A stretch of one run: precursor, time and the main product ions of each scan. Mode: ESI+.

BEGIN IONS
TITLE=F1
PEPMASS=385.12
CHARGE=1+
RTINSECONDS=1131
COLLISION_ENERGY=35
193.10 100
194.13 2
END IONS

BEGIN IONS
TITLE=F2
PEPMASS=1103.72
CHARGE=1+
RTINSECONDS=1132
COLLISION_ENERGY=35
665.37 100
666.44 42
1043.39 41
1083.64 29
1044.51 24
892.53 20
485.32 18
647.37 18
648.45 13
1084.67 13
486.39 12
1045.49 10
339.26 9
1085.68 8
607.41 8
632.32 7
391.37 7
667.58 7
END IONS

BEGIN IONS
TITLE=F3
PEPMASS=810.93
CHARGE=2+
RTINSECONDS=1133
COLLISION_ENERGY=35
680.11 100
737.10 98
736.37 98
1164.57 29
666.15 28
1165.66 23
681.16 18
788.65 16
723.10 14
722.36 14
793.20 14
1065.50 13
1221.68 11
1066.56 10
738.04 9
994.45 9
787.85 8
1222.59 8
END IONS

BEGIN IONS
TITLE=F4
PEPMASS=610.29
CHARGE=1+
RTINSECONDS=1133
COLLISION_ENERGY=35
397.20 100
448.30 91
449.31 24
577.28 23
398.34 22
195.13 15
365.20 14
436.13 12
368.25 10
578.39 7
236.20 7
366.21 5
437.28 3
592.33 3
450.40 3
336.28 3
395.35 3
579.33 3
END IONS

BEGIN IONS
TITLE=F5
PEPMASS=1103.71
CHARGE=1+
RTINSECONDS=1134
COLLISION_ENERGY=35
665.33 100
666.26 26
1043.49 22
647.33 18
1044.45 18
892.03 15
1083.59 15
1084.64 13
485.32 12
486.18 12
632.39 10
667.39 9
607.36 8
648.32 8
893.29 7
536.34 7
339.29 7
504.19 5
END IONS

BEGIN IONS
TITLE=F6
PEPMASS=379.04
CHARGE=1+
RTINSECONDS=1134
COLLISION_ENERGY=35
309.95 100
312.00 28
311.01 13
END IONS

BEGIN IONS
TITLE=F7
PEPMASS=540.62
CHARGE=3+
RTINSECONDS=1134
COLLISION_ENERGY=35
736.68 100
491.51 18
737.56 15
679.83 6
497.77 6
510.34 6
509.56 6
525.65 5
680.62 3
626.29 3
475.08 3
END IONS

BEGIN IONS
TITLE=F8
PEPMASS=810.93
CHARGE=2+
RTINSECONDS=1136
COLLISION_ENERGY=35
736.66 100
679.88 34
680.57 33
737.60 26
722.63 19
788.17 19
1164.62 17
1165.57 14
1065.62 10
666.56 10
665.82 9
793.12 8
1221.63 7
1222.64 5
789.23 5
728.12 5
994.44 4
681.50 4
END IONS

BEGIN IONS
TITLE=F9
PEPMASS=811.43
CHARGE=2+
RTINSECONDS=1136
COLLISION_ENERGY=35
736.66 100
679.86 37
680.58 35
737.64 21
1164.61 18
666.15 17
788.17 14
1165.67 11
722.47 10
1221.62 9
1065.49 9
723.14 8
793.68 8
727.69 6
789.08 6
681.49 4
1222.68 4
994.47 4
END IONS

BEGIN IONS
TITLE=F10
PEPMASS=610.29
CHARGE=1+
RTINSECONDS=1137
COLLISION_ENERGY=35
397.26 100
448.24 97
398.27 28
449.25 27
577.33 23
195.12 19
365.18 16
436.18 15
368.21 10
578.37 9
236.21 9
450.25 5
592.36 5
366.40 4
437.27 4
395.45 3
399.36 3
591.37 3
END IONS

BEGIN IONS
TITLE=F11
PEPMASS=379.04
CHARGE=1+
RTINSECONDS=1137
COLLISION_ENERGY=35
310.01 100
312.04 29
311.07 13
END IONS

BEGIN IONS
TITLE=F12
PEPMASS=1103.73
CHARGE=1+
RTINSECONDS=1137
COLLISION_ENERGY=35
665.34 100
666.35 42
1043.49 37
1044.46 30
1083.60 30
647.32 25
1084.64 19
892.42 14
648.46 13
486.31 12
485.22 12
607.43 9
860.37 9
339.34 8
667.26 7
834.66 7
1045.59 6
893.51 5
END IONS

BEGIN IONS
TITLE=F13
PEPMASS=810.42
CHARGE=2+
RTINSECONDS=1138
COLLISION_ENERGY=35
736.61 100
680.52 32
679.82 23
1164.62 20
722.60 17
737.62 14
788.00 13
666.04 11
1165.64 9
1221.62 7
1065.47 7
793.26 5
723.49 5
1222.62 4
1166.54 4
538.33 4
681.42 4
994.64 4
END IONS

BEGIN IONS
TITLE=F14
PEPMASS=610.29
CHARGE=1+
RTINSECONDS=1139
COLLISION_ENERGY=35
397.20 100
448.27 95
449.29 26
398.30 25
577.32 25
195.11 17
436.20 15
365.31 13
368.24 12
236.20 9
578.34 5
450.36 5
366.32 4
399.32 4
437.24 4
592.39 3
369.28 3
174.15 3
END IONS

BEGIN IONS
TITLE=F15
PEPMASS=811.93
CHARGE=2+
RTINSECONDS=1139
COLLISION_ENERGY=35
736.64 100
680.10 54
737.54 24
1164.59 15
788.16 14
1165.67 12
681.17 10
666.00 9
722.37 8
793.59 8
723.03 7
1221.61 7
1065.43 6
727.78 6
1222.65 6
789.11 4
792.75 4
666.91 3
END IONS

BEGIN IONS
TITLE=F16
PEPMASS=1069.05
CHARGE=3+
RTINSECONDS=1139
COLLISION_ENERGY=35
1048.57 100
1045.99 93
1039.78 59
1052.31 55
1010.96 54
1503.29 53
1034.00 53
1493.35 47
1051.52 43
1494.16 42
1047.08 38
1485.29 37
1034.98 34
1040.46 31
1017.44 27
1028.87 27
1043.02 26
1045.28 23
END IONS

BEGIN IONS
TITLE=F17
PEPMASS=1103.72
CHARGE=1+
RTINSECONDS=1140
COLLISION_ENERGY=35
665.32 100
666.36 46
1043.47 35
1083.61 29
1044.56 26
647.32 25
892.41 18
607.38 16
485.29 12
1045.46 12
1084.74 11
486.32 10
667.45 10
859.58 8
648.33 8
891.67 7
632.12 6
893.38 6
END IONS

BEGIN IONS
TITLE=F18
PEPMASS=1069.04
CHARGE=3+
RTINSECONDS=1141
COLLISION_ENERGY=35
1039.75 100
1046.03 85
1502.59 75
1048.58 75
1484.64 72
1493.55 71
1503.61 63
1494.66 57
1033.97 54
1028.35 42
1051.66 41
996.21 40
1521.70 34
1016.54 31
1043.27 31
1046.99 30
1010.60 29
1013.61 24
END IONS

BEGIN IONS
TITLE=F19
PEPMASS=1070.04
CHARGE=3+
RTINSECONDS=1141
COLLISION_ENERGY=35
1045.93 100
1052.53 70
1494.11 64
1051.59 61
1046.86 58
1047.77 58
1502.91 54
1039.62 53
1011.31 49
1048.72 45
1049.36 44
1502.17 42
1033.82 42
1493.34 41
1026.35 37
1485.19 35
1043.15 25
996.14 24
END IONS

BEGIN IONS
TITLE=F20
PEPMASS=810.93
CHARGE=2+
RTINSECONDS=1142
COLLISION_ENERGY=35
736.65 100
680.07 68
1164.62 21
737.60 19
1165.68 16
722.70 15
787.96 12
666.48 11
665.83 9
680.91 9
1065.56 8
1221.65 8
681.59 7
793.41 6
1222.70 6
788.65 6
667.11 4
1166.72 4
END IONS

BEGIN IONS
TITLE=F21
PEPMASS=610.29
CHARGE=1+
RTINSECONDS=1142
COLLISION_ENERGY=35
397.24 100
448.29 92
449.27 24
577.34 21
398.34 20
195.07 16
436.22 14
365.24 11
236.25 9
578.40 8
368.21 8
366.22 7
413.35 4
174.28 3
450.36 3
399.39 3
592.43 3
593.43 3
END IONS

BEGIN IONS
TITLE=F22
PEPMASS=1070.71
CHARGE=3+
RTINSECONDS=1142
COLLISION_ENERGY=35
1048.71 100
1494.27 75
1045.67 72
1052.21 60
1051.56 57
1484.64 56
1034.32 49
1493.22 38
1040.33 37
1010.53 34
1046.43 33
1502.06 31
1025.49 30
1031.40 28
1047.30 27
1480.21 27
1521.83 26
1042.76 25
END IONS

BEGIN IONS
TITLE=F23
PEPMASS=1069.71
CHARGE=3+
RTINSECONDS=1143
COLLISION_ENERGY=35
1048.66 100
1493.63 69
1046.21 57
1051.85 55
1559.08 50
1503.67 45
1047.42 43
1034.18 42
1040.26 42
1502.84 42
1502.15 41
1045.50 32
1494.60 30
1485.22 28
1049.71 27
1004.51 27
1011.06 26
1521.35 26
END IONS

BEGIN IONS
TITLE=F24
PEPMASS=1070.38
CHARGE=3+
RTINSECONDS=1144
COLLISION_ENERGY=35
1051.69 100
1048.00 79
1039.73 70
1048.98 68
1045.71 62
1046.57 62
1493.78 54
1502.32 54
1052.45 49
1484.84 35
1042.47 35
1494.75 30
1011.60 30
1034.98 28
1016.40 26
1492.89 25
1020.02 24
1017.08 23
END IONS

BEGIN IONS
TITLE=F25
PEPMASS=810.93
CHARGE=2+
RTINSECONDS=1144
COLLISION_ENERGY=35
680.08 100
736.40 96
737.10 94
666.08 30
1164.60 29
1165.55 20
722.70 18
793.50 16
788.60 15
681.10 13
787.88 13
1221.63 13
727.75 12
1222.62 10
1065.60 10
738.00 9
723.59 7
1066.54 6
END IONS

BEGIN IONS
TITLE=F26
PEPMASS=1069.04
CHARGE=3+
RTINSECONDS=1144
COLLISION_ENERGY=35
1046.15 100
1048.08 90
1033.96 82
1502.29 58
1503.13 57
1494.20 54
1485.19 52
1048.77 47
1493.36 39
1011.09 36
1051.36 36
1034.74 35
1040.16 35
1016.41 33
1042.67 31
1020.16 27
1045.39 25
1521.65 23
END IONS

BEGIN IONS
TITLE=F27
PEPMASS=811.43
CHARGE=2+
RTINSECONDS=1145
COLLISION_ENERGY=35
736.62 100
680.59 36
679.84 31
737.51 23
1164.52 19
722.71 16
788.17 16
666.13 15
1165.61 10
1065.50 10
1221.51 8
793.65 7
1222.63 6
789.13 6
994.47 5
727.82 5
1066.46 4
1166.59 4
END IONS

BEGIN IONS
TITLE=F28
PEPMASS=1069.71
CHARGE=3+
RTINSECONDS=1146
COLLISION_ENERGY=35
1046.32 100
1051.97 76
1045.49 53
1039.39 49
1048.31 44
1016.83 42
1049.51 41
1010.75 39
1005.66 38
1494.66 38
1033.83 35
1492.99 34
1031.46 33
1502.12 33
1011.35 32
1521.57 29
1493.82 26
1037.62 24
END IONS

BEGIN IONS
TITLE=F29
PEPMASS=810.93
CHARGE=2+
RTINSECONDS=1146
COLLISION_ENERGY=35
736.64 100
679.86 40
680.63 33
1164.59 20
788.13 20
666.10 19
737.53 15
1165.64 12
1221.70 10
723.17 9
722.40 7
727.89 7
1065.62 7
789.03 5
793.08 5
1066.64 4
793.84 4
1222.64 4
END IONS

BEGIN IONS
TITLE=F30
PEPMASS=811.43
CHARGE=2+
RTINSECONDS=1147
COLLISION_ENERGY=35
736.64 100
679.83 31
788.23 29
680.47 27
737.65 23
666.11 20
722.73 16
1164.60 16
1165.66 13
681.10 13
1221.65 10
793.69 9
1065.52 7
727.65 6
1222.67 5
723.65 5
994.47 5
1066.55 4
END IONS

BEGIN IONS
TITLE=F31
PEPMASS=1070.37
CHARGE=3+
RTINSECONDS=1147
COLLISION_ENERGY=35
1052.37 100
1494.11 80
1048.28 79
1493.16 79
1033.81 75
1046.78 73
1039.68 71
1034.62 69
1045.82 65
1048.99 57
1010.76 49
1031.78 44
996.41 43
1503.12 42
1051.56 42
1522.20 41
1559.66 39
1486.13 37
END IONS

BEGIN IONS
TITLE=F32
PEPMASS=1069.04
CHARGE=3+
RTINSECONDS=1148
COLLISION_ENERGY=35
1045.84 100
1039.72 61
1494.20 57
1049.07 57
1046.53 55
1019.45 51
1503.93 45
1485.16 45
1501.96 41
1558.71 34
1503.17 34
1008.75 29
1493.31 29
1010.13 29
1011.27 28
987.17 26
1016.83 24
1048.13 23
END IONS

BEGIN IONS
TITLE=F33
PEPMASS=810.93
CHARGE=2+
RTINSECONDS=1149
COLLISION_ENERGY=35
737.11 100
736.37 98
680.12 92
788.18 33
722.70 30
666.10 29
1164.51 29
681.01 23
1165.58 17
1221.63 15
1065.58 13
793.12 11
1222.69 10
794.18 9
994.53 9
1166.59 9
723.59 9
1066.59 8
END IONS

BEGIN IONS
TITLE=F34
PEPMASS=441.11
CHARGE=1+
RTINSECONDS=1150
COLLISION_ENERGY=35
163.12 100
423.11 94
261.09 9
337.18 8
144.96 7
278.94 6
375.24 5
281.27 3
424.28 3
355.36 2
376.24 2
END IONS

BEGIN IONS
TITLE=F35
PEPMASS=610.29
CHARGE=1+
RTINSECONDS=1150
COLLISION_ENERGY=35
397.31 100
448.26 99
398.30 26
449.25 26
577.28 24
195.18 18
365.21 13
436.30 13
368.27 11
396.58 10
578.35 8
236.26 7
366.25 5
450.36 4
174.23 4
399.36 3
395.22 3
437.26 3
END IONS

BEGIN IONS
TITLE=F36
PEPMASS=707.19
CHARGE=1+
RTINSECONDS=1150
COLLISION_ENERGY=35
514.94 100
323.09 46
341.14 11
496.93 10
355.12 10
513.27 6
295.09 5
687.25 4
516.00 4
469.07 4
353.18 3
512.56 3
688.38 2
354.45 2
END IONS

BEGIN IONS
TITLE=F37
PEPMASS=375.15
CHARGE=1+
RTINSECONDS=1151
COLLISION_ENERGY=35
307.99 100
345.08 10
END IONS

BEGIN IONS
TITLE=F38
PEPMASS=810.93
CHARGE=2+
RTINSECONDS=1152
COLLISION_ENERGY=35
680.11 100
737.10 93
736.39 78
1164.59 31
666.06 23
788.17 23
1165.59 17
680.96 17
1065.46 15
793.85 15
723.11 14
722.43 12
1221.67 10
789.18 9
727.73 9
1066.48 9
1222.61 9
737.97 9
END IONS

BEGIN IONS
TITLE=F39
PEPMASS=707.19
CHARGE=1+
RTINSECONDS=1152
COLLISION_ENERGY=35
514.99 100
323.12 48
354.99 14
341.15 11
514.39 11
496.82 7
516.05 4
687.19 3
513.13 3
353.24 2
469.14 2
295.14 2
324.17 2
END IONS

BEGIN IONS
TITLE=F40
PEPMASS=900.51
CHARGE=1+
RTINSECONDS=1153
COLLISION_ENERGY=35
882.49 100
883.53 41
412.42 3
271.33 2
END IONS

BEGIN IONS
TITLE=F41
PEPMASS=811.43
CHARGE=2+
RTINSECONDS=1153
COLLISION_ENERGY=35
737.08 100
680.12 99
736.41 89
1164.58 24
666.08 23
788.59 19
1165.60 18
787.86 16
681.21 16
723.22 14
793.61 14
722.39 13
1221.57 12
1065.56 10
738.05 9
1222.57 8
1066.54 8
727.65 8
END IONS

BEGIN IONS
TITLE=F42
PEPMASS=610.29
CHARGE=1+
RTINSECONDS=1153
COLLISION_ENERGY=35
397.27 100
448.29 99
398.30 25
577.35 24
449.30 23
436.14 16
365.25 14
195.22 14
368.23 10
236.27 9
578.33 8
434.23 4
591.20 4
395.26 4
399.38 3
450.29 3
366.33 3
592.34 3
END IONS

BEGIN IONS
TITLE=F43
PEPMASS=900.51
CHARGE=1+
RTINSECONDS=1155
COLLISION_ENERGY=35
882.53 100
883.53 47
412.48 4
271.27 3
END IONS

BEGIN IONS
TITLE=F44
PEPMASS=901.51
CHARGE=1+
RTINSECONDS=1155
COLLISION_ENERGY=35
882.56 100
883.53 49
884.48 14
412.43 3
271.38 3
END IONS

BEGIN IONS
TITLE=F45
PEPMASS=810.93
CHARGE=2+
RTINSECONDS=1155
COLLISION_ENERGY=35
736.58 100
680.14 60
737.55 26
1164.51 22
666.14 17
788.22 16
1165.54 12
681.04 11
1065.46 11
722.53 11
1221.63 10
723.23 8
1222.77 7
793.34 7
1066.52 6
1166.64 5
994.51 4
794.18 4
END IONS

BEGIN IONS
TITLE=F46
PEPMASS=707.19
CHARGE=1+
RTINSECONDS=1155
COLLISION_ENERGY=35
514.96 100
323.13 45
341.15 13
355.06 8
497.06 8
513.22 3
469.03 3
353.05 3
295.23 3
516.16 3
END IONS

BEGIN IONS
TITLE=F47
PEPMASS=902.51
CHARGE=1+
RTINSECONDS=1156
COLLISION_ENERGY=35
882.55 100
883.55 54
884.53 15
412.42 4
885.56 3
271.34 3
END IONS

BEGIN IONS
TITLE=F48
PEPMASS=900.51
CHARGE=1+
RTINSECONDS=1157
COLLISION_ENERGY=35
882.55 100
883.52 44
271.31 2
412.37 2
END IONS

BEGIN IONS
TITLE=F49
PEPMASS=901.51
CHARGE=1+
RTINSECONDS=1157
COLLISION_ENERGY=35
882.51 100
883.53 47
884.55 15
412.40 3
END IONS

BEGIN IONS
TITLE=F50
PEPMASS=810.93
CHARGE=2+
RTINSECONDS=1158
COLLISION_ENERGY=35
736.63 100
680.12 68
737.61 28
1164.61 20
681.12 16
722.82 15
665.91 14
666.62 13
1221.68 12
787.92 12
1165.62 11
1065.58 9
793.66 8
788.72 8
728.07 5
1222.72 5
1066.56 5
994.64 4
END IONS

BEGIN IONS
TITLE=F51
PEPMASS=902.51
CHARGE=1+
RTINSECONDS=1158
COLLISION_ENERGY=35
882.54 100
883.53 49
884.54 18
412.38 3
885.57 3
END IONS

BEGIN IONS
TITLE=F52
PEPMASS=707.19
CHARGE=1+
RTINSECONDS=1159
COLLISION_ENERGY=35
514.94 100
323.09 41
355.05 10
496.78 8
341.10 8
469.03 6
516.01 4
513.05 3
353.11 3
324.06 3
END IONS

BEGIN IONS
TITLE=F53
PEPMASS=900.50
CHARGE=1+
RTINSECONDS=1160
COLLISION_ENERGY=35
882.52 100
883.55 45
271.34 2
END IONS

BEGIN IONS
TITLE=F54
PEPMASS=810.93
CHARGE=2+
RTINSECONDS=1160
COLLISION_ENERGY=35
736.67 100
679.87 35
680.55 30
737.59 22
1164.52 20
722.71 16
788.15 16
1165.61 12
666.54 11
665.92 11
1221.56 9
1222.62 8
1065.52 8
793.27 7
727.78 6
1066.55 6
681.44 5
789.03 4
END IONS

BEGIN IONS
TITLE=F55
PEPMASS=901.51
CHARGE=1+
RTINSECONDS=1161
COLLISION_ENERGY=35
882.57 100
883.55 44
884.60 10
END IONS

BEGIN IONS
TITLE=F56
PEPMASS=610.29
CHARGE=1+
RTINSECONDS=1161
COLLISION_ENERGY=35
397.20 100
448.30 94
398.29 24
577.26 22
449.32 22
365.22 15
436.20 14
195.19 12
368.29 10
236.20 7
578.33 7
450.30 5
366.28 5
413.15 3
395.26 3
224.20 3
434.33 3
593.29 3
END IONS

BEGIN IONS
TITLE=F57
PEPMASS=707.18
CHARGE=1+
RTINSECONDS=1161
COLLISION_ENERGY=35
515.04 100
323.07 53
514.41 21
355.09 19
341.13 17
516.25 6
324.08 6
353.20 5
612.54 5
549.07 5
689.53 4
688.50 4
513.19 3
295.36 3
497.09 3
658.95 3
359.17 2
322.03 2
END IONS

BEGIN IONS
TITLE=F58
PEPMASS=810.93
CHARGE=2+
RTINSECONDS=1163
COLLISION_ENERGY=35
736.64 100
680.09 64
1164.64 19
788.15 18
722.67 17
737.57 16
681.20 13
666.55 13
1165.62 12
1065.52 9
1222.60 7
1221.68 7
994.48 7
665.88 7
793.08 7
727.61 6
788.96 5
794.04 4
END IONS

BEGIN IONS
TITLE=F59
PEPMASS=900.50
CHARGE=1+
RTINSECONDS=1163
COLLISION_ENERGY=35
882.51 100
883.57 50
END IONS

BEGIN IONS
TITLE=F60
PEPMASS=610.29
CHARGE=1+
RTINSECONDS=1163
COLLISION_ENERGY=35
397.26 100
448.24 91
449.22 26
398.33 23
577.37 20
195.11 14
436.24 12
365.14 12
368.24 9
578.35 8
236.19 8
450.33 5
399.30 4
366.33 4
592.45 3
413.17 3
395.53 3
369.37 3
END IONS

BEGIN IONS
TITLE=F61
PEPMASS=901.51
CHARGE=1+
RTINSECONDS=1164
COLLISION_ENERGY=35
882.50 100
883.49 48
884.63 8
END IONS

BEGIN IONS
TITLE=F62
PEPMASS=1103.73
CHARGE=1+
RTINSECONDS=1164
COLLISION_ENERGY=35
665.34 100
666.43 37
1043.41 29
1083.66 25
892.53 23
647.39 22
1044.41 19
486.25 14
485.43 13
1084.65 11
607.36 8
1045.27 7
514.41 6
835.50 6
667.50 6
745.56 5
648.48 5
536.42 5
END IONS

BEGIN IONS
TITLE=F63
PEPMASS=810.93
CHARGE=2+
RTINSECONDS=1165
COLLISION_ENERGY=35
736.64 100
680.14 63
1164.62 23
737.60 22
788.16 22
666.06 17
1165.64 13
723.12 11
1221.61 11
681.06 10
1065.55 9
793.52 7
727.73 6
1222.68 6
722.38 6
667.06 6
1166.65 5
1066.60 4
END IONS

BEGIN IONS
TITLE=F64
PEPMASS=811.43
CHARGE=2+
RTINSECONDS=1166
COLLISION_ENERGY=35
737.09 100
736.38 98
680.10 93
1164.57 31
722.63 21
681.03 21
666.56 20
665.87 19
1165.66 19
1221.66 15
793.63 15
1065.53 13
788.53 13
787.85 13
738.02 9
727.57 9
1066.57 8
1222.65 7
END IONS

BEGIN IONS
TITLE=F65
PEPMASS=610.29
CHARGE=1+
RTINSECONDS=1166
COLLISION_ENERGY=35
448.25 100
397.29 97
398.29 24
449.25 24
577.39 22
195.13 16
365.23 13
436.22 12
368.23 10
396.60 8
236.28 7
578.33 6
366.24 5
592.35 4
450.32 3
348.28 3
224.24 3
591.34 3
END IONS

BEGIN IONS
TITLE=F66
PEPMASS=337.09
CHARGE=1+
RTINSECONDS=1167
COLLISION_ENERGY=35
163.03 100
164.02 3
181.12 3
319.12 2
END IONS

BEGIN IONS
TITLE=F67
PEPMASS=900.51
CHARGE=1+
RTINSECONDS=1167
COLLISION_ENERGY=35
882.52 100
883.65 38
861.44 5
877.12 3
794.17 3
785.38 2
END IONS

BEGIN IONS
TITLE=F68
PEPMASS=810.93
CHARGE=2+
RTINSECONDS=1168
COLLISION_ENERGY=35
737.16 100
736.38 96
679.85 64
680.62 63
666.16 40
1164.71 38
722.66 33
1221.65 18
1065.48 17
1165.71 17
787.93 15
1222.64 13
788.65 13
727.75 12
793.61 10
723.63 9
681.65 8
1066.64 7
END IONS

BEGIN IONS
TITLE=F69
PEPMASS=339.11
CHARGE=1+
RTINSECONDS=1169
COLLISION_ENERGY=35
147.08 100
164.22 7
163.14 6
148.12 4
END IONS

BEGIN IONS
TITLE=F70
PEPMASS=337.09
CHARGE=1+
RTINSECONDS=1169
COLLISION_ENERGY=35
163.07 100
164.15 5
181.09 3
END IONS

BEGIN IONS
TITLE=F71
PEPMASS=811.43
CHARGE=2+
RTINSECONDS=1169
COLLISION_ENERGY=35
736.63 100
680.09 64
1164.61 20
788.12 20
737.45 17
722.65 16
666.17 14
1165.67 11
681.22 9
1065.55 8
1221.57 8
727.76 7
793.82 6
1222.57 6
792.99 6
738.18 6
1066.46 5
789.23 4
END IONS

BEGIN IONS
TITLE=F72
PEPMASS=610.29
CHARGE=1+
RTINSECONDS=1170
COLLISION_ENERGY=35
397.30 100
448.30 97
577.35 26
449.24 25
398.30 22
365.20 13
195.22 13
436.25 12
368.27 11
578.32 9
396.58 9
236.24 7
450.21 5
366.28 4
380.23 4
413.36 3
434.15 3
224.18 3
END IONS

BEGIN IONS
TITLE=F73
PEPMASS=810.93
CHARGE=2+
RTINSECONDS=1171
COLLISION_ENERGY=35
736.34 100
680.09 96
737.09 82
1164.61 33
788.13 29
722.66 26
1165.60 20
681.04 18
666.54 18
665.93 17
1065.58 16
1221.62 14
793.17 11
738.08 11
728.12 11
1222.62 10
1066.70 8
994.61 6
END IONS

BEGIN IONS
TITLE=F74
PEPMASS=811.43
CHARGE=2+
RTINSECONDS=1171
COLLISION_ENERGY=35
736.67 100
680.11 56
737.56 19
1164.67 18
788.20 16
666.12 15
681.08 13
1165.61 11
722.42 9
793.74 9
1065.49 9
723.13 9
1221.56 9
727.83 7
667.07 5
792.79 5
1222.58 5
994.50 4
END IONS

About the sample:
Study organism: Solanum melongena
Acquired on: LTQ-FT (Thermo Fisher Scientific)
Sample: cultivar: Senryounigou; organism: Solanum melongena; tissue: flesh of fruit
Project: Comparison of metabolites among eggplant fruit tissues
